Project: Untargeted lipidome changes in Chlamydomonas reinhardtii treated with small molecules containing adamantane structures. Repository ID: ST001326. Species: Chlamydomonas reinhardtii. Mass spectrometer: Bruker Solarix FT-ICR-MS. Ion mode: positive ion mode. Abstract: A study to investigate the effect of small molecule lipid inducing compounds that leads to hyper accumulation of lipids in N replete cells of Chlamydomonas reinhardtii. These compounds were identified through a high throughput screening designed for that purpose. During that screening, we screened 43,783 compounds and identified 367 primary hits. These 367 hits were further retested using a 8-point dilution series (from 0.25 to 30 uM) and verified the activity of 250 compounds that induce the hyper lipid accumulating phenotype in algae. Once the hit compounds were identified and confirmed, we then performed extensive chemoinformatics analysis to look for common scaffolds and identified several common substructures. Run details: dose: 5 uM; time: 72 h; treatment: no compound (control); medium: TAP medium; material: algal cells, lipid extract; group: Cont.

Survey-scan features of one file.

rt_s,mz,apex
1357,807.493,2.1e6
1357,995.581,1.8e6
1357,763.454,1.7e6
1358,753.489,7.7e6
1358,302.503,3.5e6
1358,955.513,2.7e6
1358,967.548,2.4e6
1358,455.217,1.8e6
1358,955.416,1.7e6
1358,834.587,2.2e6
1359,1669.943,5.5e6
1359,363.255,2.6e6
1359,742.532,2.0e6
1360,792.515,4.5e6
1360,1522.959,1.8e6
1360,780.454,1.8e6
1360,780.520,2.8e6
1360,1531.995,1.7e6
1360,454.298,1.7e6
1362,1936.796,5.8e6
1362,1928.453,4.3e6
1362,1924.314,3.0e6
1362,376.263,3.2e6
1362,1660.725,2.4e6
1362,454.284,1.8e6
1362,766.611,1.7e6
1363,1932.611,5.3e6
1363,1940.992,4.8e6
1363,925.415,2.1e6
1364,1813.697,3.9e6
1364,925.505,3.0e6
1364,957.511,2.3e6
1364,454.719,5.2e6
1364,453.781,2.7e6
1366,454.251,6.0e6
1366,956.432,1.8e6
1366,453.796,2.6e6
1367,384.300,2.2e6
1368,1658.432,5.7e6
1368,384.262,3.9e6
